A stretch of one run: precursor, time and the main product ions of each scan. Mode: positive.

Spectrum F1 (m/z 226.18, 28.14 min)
strong (15-100%) | 95.085, 107.085, 163.148, 173.132, 180.174, 191.143, 208.169, 209.153, 226.180
weak (0-15%) | 93.069, 97.064, 97.101, 100.112, 109.101, 111.080, 114.091, 121.101, 123.116, 124.112, 125.096, 131.085, 135.117, 147.117, 149.132, 167.154, 180.138, 181.158, 198.185

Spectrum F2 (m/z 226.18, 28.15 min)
strong (15-100%) | 173.135, 191.072, 208.171, 209.157
weak (0-15%) | 149.197, 163.183, 180.127, 181.218

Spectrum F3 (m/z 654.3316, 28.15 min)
strong (15-100%) | 311.294, 598.276, 654.340
weak (0-15%) | 91.054, 95.086, 103.969, 109.101, 110.868, 161.036, 171.138, 172.140, 212.835, 227.200, 228.203, 229.206, 282.136, 311.145, 348.940, 367.203, 368.207, 383.932, 386.213, 447.169, 448.171, 542.212, 597.271, 604.384, 637.303

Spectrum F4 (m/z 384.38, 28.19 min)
strong (15-100%) | 366.417
weak (0-15%) | 209.251, 310.368, 324.328, 328.259, 338.394, 342.317, 348.374, 349.304, 350.378, 352.393, 354.417, 367.323

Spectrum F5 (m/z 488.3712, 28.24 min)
strong (15-100%) | 149.096, 191.143, 205.158, 233.153, 251.164
weak (0-15%) | 107.085, 121.101, 123.080, 123.117, 135.080, 135.117, 137.095, 149.132, 153.091, 153.126, 163.075, 163.111, 163.148, 173.132, 177.090, 177.163, 181.086, 187.148, 191.105, 195.102, 209.153, 215.143, 453.336

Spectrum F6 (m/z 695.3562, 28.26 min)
strong (15-100%) | 102.127, 311.294, 312.297
weak (0-15%) | 123.041, 124.999, 132.825, 138.094, 291.191, 316.137, 346.899, 442.366, 481.253, 499.261, 642.570, 648.770, 679.084

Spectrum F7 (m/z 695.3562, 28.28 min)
strong (15-100%) | 312.356, 593.515, 639.421, 677.585, 678.561
weak (0-15%) | 311.384, 428.449, 439.474, 505.404, 506.239, 507.442, 537.308, 563.469, 565.468, 577.551, 594.494, 596.304, 608.546, 619.605, 621.511, 633.448, 635.619, 637.608, 649.699, 659.734, 660.647, 667.784, 683.591

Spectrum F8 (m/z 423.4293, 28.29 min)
strong (15-100%) | 140.090, 377.326, 405.342
weak (0-15%) | 123.145, 151.145, 163.128, 193.165, 195.148, 207.256, 225.244, 265.294, 281.263, 293.234, 301.238, 307.342, 311.176, 319.292, 321.297, 323.393, 349.343, 350.429, 363.339, 365.340, 367.145, 382.253, 387.321, 395.356, 406.328

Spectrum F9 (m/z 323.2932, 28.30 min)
strong (15-100%) | 95.085, 97.101, 109.101, 111.116, 113.059, 123.080, 123.117, 127.075, 137.096, 137.132, 141.091, 151.111, 151.148, 155.106, 165.127, 165.163, 169.122, 179.143, 179.179, 183.138, 193.158, 193.195, 197.153, 221.190, 277.288, 305.283, 323.293
weak (0-15%) | 287.273

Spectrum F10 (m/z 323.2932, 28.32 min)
strong (15-100%) | 197.173, 211.177, 225.225, 239.223, 249.258, 277.348, 305.324
weak (0-15%) | 109.138, 123.154, 125.148, 127.127, 137.174, 141.095, 149.189, 151.183, 155.142, 165.191, 169.171, 177.169, 179.203, 181.194, 183.166, 193.249, 207.210, 221.256, 253.237, 267.248, 287.339

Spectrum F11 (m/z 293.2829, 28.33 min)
strong (15-100%) | 293.283
weak (0-15%) | 95.085, 97.064, 97.101, 107.085, 109.101, 111.080, 111.117, 121.101, 123.117, 125.096, 135.117, 137.132, 139.112, 149.132, 151.148, 153.127, 163.148, 165.164, 167.143, 177.164, 179.179, 181.158, 191.179, 195.174, 205.195, 209.190, 275.273

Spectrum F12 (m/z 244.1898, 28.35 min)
strong (15-100%) | 97.101, 121.101, 163.148, 181.158, 227.164
weak (0-15%) | 93.069, 95.085, 97.064, 99.080, 100.075, 107.085, 109.101, 111.080, 111.116, 114.091, 123.117, 125.096, 128.107, 135.117, 137.131, 139.111, 198.185, 199.168, 209.153, 244.191

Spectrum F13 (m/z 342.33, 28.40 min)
strong (15-100%) | 286.307, 324.348
weak (0-15%) | 111.122, 123.166, 135.171, 137.131, 138.145, 151.062, 152.194, 154.147, 155.146, 166.189, 179.003, 229.207, 268.267, 282.303, 283.328, 285.243, 296.296, 300.360, 306.340, 314.389, 325.342

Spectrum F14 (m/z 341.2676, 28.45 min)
strong (15-100%) | 81.112, 83.080, 95.106, 97.111, 109.117, 111.124, 123.106, 137.160, 249.291, 267.286, 285.298, 299.309, 323.296
weak (0-15%) | 85.116, 117.093, 135.136, 139.171, 151.192, 163.179, 193.238, 201.214, 229.276, 257.247, 296.331, 297.125, 306.302, 324.193, 332.911

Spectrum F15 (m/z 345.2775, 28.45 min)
strong (15-100%) | 201.127, 345.278
weak (0-15%) | 135.080, 149.060, 173.096, 175.111, 177.091, 219.138, 289.098

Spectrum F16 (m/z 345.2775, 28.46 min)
strong (15-100%) | 201.107
weak (0-15%) | 135.168, 149.082, 173.090, 191.206, 203.100, 205.207, 215.163, 217.149, 219.110, 233.202, 243.216, 247.212, 261.291, 282.354, 289.129, 327.389

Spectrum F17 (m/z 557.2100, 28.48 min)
strong (15-100%) | 539.549, 540.187
weak (0-15%) | 183.185, 291.219, 329.231, 337.298, 340.014, 356.265, 371.363, 427.354, 456.430, 469.058, 480.377, 481.275, 483.285, 494.506, 496.386, 497.349, 498.498, 499.432, 500.439, 501.386, 510.599, 511.428, 521.431, 522.450, 538.375, 548.911

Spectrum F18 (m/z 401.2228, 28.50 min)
strong (15-100%) | 311.336, 345.207, 383.356
weak (0-15%) | 149.141, 163.193, 191.214, 205.194, 217.162, 219.159, 233.177, 243.250, 257.260, 261.244, 271.227, 275.220, 279.217, 289.267, 299.271, 300.315, 301.249, 312.306, 313.329, 327.352, 341.296, 346.138, 355.417, 365.441, 384.328

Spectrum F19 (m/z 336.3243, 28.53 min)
strong (15-100%) | 82.981, 97.080, 152.164, 166.146, 178.224, 180.143, 192.168, 194.233, 206.195, 208.211, 220.179, 234.257, 301.357, 318.291, 319.316
weak (0-15%) | 123.163, 124.155, 132.997, 139.114, 147.117, 149.134, 161.189, 210.240, 222.227, 224.154, 248.244, 252.200, 262.323

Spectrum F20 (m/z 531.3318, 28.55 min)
strong (15-100%) | 419.304, 446.399, 475.284, 513.438, 514.453
weak (0-15%) | 203.213, 250.192, 265.257, 279.280, 307.276, 340.989, 377.345, 389.137, 401.266, 403.071, 404.239, 418.665, 429.277, 431.230, 441.326, 457.374, 473.346, 485.404, 487.572, 495.235, 496.301, 499.406, 512.695

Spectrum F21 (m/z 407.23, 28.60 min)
strong (15-100%) | 182.947, 277.050, 295.074, 389.343
weak (0-15%) | 95.083, 109.100, 111.119, 123.080, 125.165, 137.153, 151.187, 165.089, 191.169, 193.233, 205.161, 249.079, 265.219, 275.302, 281.340, 305.244, 319.217, 347.224, 349.350, 351.311, 361.352, 365.345, 379.382, 388.452

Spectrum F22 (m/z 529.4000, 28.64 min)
strong (15-100%) | 473.400, 511.400, 512.387, 520.540
weak (0-15%) | 123.127, 211.241, 279.162, 339.284, 343.193, 403.343, 415.280, 417.208, 423.103, 429.207, 441.263, 442.174, 445.323, 453.336, 455.277, 466.359, 471.367, 472.718, 483.457, 485.350, 487.429, 493.452, 494.483, 521.407

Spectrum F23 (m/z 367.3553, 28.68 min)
strong (15-100%) | 95.085, 97.101, 109.101, 111.116, 121.101, 123.117, 125.132, 135.116, 137.132, 149.132, 151.148, 163.148, 165.163, 191.179, 322.309
weak (0-15%) | 99.080, 113.096, 127.111, 141.127, 177.163, 179.179, 183.174, 205.195, 207.211, 225.222, 283.283, 331.336, 349.346

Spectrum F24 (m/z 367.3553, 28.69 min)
strong (15-100%) | 123.121, 151.157, 331.342, 349.355
weak (0-15%) | 95.085, 97.119, 99.134, 109.083, 111.094, 127.089, 137.112, 165.151, 177.132, 179.203, 191.187, 193.138, 205.189, 207.177, 225.284, 233.202, 239.276, 251.290, 255.270, 265.281, 307.355, 311.296, 323.318, 348.733

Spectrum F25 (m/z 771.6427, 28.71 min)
strong (15-100%) | 417.351, 433.264, 459.449, 473.271, 474.265, 659.609, 713.581, 753.651, 754.664
weak (0-15%) | 184.056, 227.236, 244.184, 285.198, 298.320, 299.260, 418.304, 465.554, 487.354, 505.408, 549.717, 599.643, 630.538, 660.682, 692.867, 711.648, 712.654, 735.563, 736.668

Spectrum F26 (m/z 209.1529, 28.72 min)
strong (15-100%) | 149.081, 173.158, 191.158
weak (0-15%) | 97.085, 107.120, 111.051, 117.097, 125.162, 127.075, 131.150, 133.087, 135.166, 139.171, 153.134, 163.137, 166.138, 167.056, 181.212, 192.241

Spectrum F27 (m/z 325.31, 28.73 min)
strong (15-100%) | 95.085, 97.101, 109.101, 111.116, 123.117, 307.299, 325.305
weak (0-15%) | 99.080, 107.085, 111.080, 121.101, 125.096, 125.132, 135.080, 135.117, 137.132, 139.111, 149.132, 151.148, 153.127, 163.148, 165.163, 167.144, 177.164, 181.159, 191.180, 205.195, 289.289

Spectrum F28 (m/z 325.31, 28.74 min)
strong (15-100%) | 283.242, 289.256, 307.248
weak (0-15%) | 95.099, 109.113, 123.120, 125.063, 149.173, 151.140, 157.120, 163.089, 165.187, 167.120, 171.138, 185.182, 191.162, 199.144, 205.174, 211.208, 213.163, 223.244, 227.191, 241.201, 249.179, 251.212, 255.191, 269.230, 279.261

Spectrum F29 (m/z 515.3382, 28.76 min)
strong (15-100%) | 347.140, 403.202, 459.265
weak (0-15%) | 291.077, 385.191, 441.254

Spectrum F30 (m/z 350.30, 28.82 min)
strong (15-100%) | 123.139, 332.379, 333.293
weak (0-15%) | 124.078, 149.081, 164.177, 224.236, 238.255, 252.269, 276.345, 292.349, 293.232, 294.168, 304.369, 305.323, 308.383, 314.281

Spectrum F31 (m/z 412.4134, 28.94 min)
strong (15-100%) | 394.371, 395.346
weak (0-15%) | 123.152, 156.163, 249.283, 267.290, 283.268, 287.276, 300.338, 301.212, 308.929, 310.342, 311.365, 325.237, 339.252, 343.330, 349.391, 352.392, 354.389, 355.290, 356.265, 357.313, 366.410, 367.408, 370.445, 377.327, 384.391, 385.343

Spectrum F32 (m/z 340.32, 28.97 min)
strong (15-100%) | 95.085, 97.101, 109.101, 111.116, 295.299, 322.309
weak (0-15%) | 123.116, 211.940, 234.185, 289.125, 294.316, 338.675

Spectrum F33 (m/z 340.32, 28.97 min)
strong (15-100%) | 285.355, 312.369, 322.329
weak (0-15%) | 123.120, 139.114, 142.168, 157.072, 163.155, 177.207, 194.240, 198.228, 228.177, 249.224, 257.192, 267.278, 284.217, 294.333, 298.347, 304.259, 305.023, 324.840

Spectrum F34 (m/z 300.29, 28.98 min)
strong (15-100%) | 240.041, 241.156, 255.200, 263.851

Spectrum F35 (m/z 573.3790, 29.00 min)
strong (15-100%) | 287.326, 461.367, 515.517, 555.494, 556.430, 564.268, 565.115
weak (0-15%) | 289.204, 323.274, 347.391, 353.324, 383.948, 403.418, 413.294, 419.278, 425.403, 426.401, 478.796, 485.481, 497.494, 499.278, 510.320, 513.431, 517.432, 537.585, 538.519, 541.642, 554.476

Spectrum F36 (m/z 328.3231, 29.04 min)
strong (15-100%) | 311.345
weak (0-15%) | 267.257, 272.306, 298.323, 300.370

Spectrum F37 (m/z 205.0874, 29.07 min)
strong (15-100%) | 135.153, 149.067, 187.231
weak (0-15%) | 109.136, 121.145, 145.052, 147.045, 149.883, 177.112

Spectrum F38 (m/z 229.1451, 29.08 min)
strong (15-100%) | 176.219, 194.143, 211.234, 212.251
weak (0-15%) | 57.050, 96.105, 97.109, 109.126, 117.153, 123.114, 135.139, 151.117, 156.041, 159.201, 160.918, 169.132, 171.121, 173.188, 175.158, 183.157, 185.199, 187.180, 195.088, 201.187

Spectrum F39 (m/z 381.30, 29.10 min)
strong (15-100%) | 123.116, 325.258, 335.338, 345.339, 363.357
weak (0-15%) | 97.091, 125.109, 139.150, 151.150, 165.159, 177.174, 179.133, 191.132, 193.140, 195.163, 205.261, 219.215, 221.209, 237.177, 247.289, 265.221, 279.214, 293.242, 295.260, 307.235, 321.242, 339.368, 362.693

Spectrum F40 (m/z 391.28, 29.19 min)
strong (15-100%) | 113.090, 149.027, 167.014, 233.003, 251.169, 261.147, 279.157, 333.376, 335.236, 373.296
weak (0-15%) | 99.126, 109.141, 123.114, 137.171, 141.144, 163.138, 205.198, 219.245, 223.247, 247.245, 265.251, 275.332, 289.141, 293.359, 307.303, 321.387, 349.403, 355.288

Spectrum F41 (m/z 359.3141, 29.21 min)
strong (15-100%) | 191.100, 341.354
weak (0-15%) | 123.160, 135.146, 151.147, 163.167, 177.196, 192.144, 201.163, 205.202, 215.215, 219.135, 233.167, 237.280, 247.237, 257.275, 259.307, 261.322, 267.300, 275.208, 284.234, 289.345, 301.254, 303.203, 317.277, 323.132, 340.753, 342.369

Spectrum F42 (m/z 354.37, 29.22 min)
strong (15-100%) | 326.338, 336.340
weak (0-15%) | 88.028, 97.127, 116.073, 137.093, 151.172, 165.077, 194.204, 208.197, 226.255, 267.143, 282.343, 294.346, 295.323, 296.325, 298.256, 299.259, 308.367, 309.335, 312.354, 318.348, 319.302, 337.305

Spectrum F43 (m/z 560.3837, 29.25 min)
strong (15-100%) | 403.202, 421.399, 459.265, 515.326
weak (0-15%) | 102.127, 123.940, 171.138, 177.110, 202.989, 203.187, 209.264, 227.200, 228.204, 235.214, 309.278, 336.288, 347.139, 417.218, 442.262, 448.411, 533.606, 540.813, 542.460

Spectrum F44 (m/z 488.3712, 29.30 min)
strong (15-100%) | 149.096, 191.143, 205.158, 209.153, 233.153, 251.164
weak (0-15%) | 109.101, 121.101, 123.080, 135.080, 135.117, 139.075, 149.132, 153.090, 163.075, 163.111, 163.148, 165.163, 167.070, 177.091, 177.163, 181.085, 187.147, 191.106, 195.137, 215.143, 345.205, 453.336

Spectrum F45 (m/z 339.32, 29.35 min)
strong (15-100%) | 303.354, 321.252
weak (0-15%) | 81.093, 83.072, 85.099, 95.128, 97.128, 109.060, 111.121, 121.133, 123.088, 135.075, 137.067, 139.145, 149.136, 151.132, 153.191, 179.219, 199.243, 209.132, 211.217, 225.247, 247.298, 269.278, 279.289, 281.352, 283.217, 293.154

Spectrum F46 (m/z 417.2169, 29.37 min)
strong (15-100%) | 361.188, 399.380
weak (0-15%) | 109.134, 123.160, 132.168, 135.112, 149.169, 151.106, 163.119, 191.186, 211.017, 231.264, 249.255, 263.282, 277.259, 291.244, 295.344, 305.173, 307.267, 319.180, 329.197, 362.294, 363.165, 371.301, 375.117, 381.372, 389.435, 400.288

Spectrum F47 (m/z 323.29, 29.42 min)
strong (15-100%) | 239.203, 277.274, 305.288
weak (0-15%) | 83.089, 95.088, 123.116, 127.088, 137.126, 141.119, 151.155, 153.136, 155.088, 165.150, 169.143, 183.122, 193.191, 197.171, 207.214, 211.170, 221.174, 225.252, 249.240, 253.240, 265.326, 267.209, 281.327, 287.256, 306.199

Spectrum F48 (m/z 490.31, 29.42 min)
strong (15-100%) | 309.278, 377.187, 378.190, 434.252
weak (0-15%) | 149.131, 151.144, 205.156, 206.161, 207.162, 222.093, 233.154, 234.157, 235.160, 251.164, 252.167, 253.169, 283.262, 321.121, 322.126, 351.319, 416.205, 433.250, 466.902, 472.256, 472.422, 479.354, 483.760, 490.312

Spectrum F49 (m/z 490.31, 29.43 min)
strong (15-100%) | 433.255, 434.248, 472.290, 473.329
weak (0-15%) | 252.232, 253.192, 309.280, 351.373, 377.283, 378.201, 416.285, 417.304, 430.360, 432.476, 445.420, 455.371, 456.693

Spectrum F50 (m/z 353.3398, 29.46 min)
strong (15-100%) | 95.085, 97.101, 107.085, 109.101, 111.117, 121.101, 123.117, 135.117, 137.132, 149.132, 151.148, 165.164, 191.179, 353.337
weak (0-15%) | 93.070, 99.080, 113.096, 125.096, 125.132, 127.112, 139.075, 139.111, 149.060, 163.147, 177.163, 179.180, 297.183, 335.329

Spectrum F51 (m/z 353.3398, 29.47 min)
strong (15-100%) | 191.179, 317.330, 335.327, 336.332
weak (0-15%) | 95.074, 109.120, 111.112, 125.145, 127.136, 137.109, 139.117, 163.183, 177.219, 205.181, 207.259, 209.245, 225.242, 233.247, 239.273, 247.226, 251.207, 265.195, 267.332, 269.331, 277.348, 279.235, 293.246, 297.246

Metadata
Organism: Homo sapiens
Acquired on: LTQ Orbitrap Velos
This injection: material: primary human microvascular endothelial cells; method: lipidomics, positive mode, HSS T3 column, LTQ Orbitrap Velos; treatment: mock infection; extract: MPLEx chloroform phase (lipids); time: 24 h
Dataset: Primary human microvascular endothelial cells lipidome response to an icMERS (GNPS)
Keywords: omics, lipidomics, MERS-CoV
